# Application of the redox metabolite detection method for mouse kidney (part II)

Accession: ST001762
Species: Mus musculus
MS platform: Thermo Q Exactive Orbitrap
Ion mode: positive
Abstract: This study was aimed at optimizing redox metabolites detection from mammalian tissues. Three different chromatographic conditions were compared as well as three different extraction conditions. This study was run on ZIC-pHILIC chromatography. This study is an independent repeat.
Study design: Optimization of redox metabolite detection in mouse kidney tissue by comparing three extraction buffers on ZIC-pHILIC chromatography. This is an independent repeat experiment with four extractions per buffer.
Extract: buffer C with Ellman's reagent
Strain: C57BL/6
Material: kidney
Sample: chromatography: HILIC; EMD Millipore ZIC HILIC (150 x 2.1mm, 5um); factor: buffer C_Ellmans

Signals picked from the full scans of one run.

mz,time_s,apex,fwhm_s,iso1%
86.952,113,2.2e6,17,5
769.556,113,2.2e6,22,34
88.176,113,2.1e6,16,-
88.175,113,2.0e6,10,-
86.950,113,1.9e6,16,6
814.574,113,1.9e6,16,63
724.528,113,1.8e6,22,-
87.062,113,9.3e5,16,-
84.396,113,9.3e5,16,-
84.395,113,7.7e5,17,-
89.842,113,7.5e5,14,-
744.553,113,7.3e5,19,45
87.176,113,6.9e5,17,-
758.569,114,6.6e7,17,46
760.584,114,4.4e7,20,41
732.554,114,8.9e6,19,42
84.285,114,2.2e6,17,-
706.538,114,2.1e6,17,42
84.283,114,1.7e6,19,-
730.539,114,1.4e6,16,58
87.063,114,1.0e6,17,-
84.508,114,7.9e5,19,-
734.569,116,3.3e7,25,42
786.600,116,2.1e7,22,48
393.286,116,1.2e7,13,22
442.037,116,3.9e6,9,19
744.589,116,2.8e6,19,50
376.259,116,2.7e6,10,26
720.589,116,1.4e6,20,45
84.509,116,1.3e6,16,-
428.021,116,1.1e6,9,-
718.574,116,1.0e6,16,46
81.618,116,1.0e6,23,-
81.617,116,8.2e5,19,-
772.583,116,8.0e5,28,55
778.538,116,7.2e5,13,41
746.568,116,6.9e5,17,64
703.575,117,3.1e7,44,44
701.559,117,1.1e7,19,44
304.175,117,3.7e6,10,16
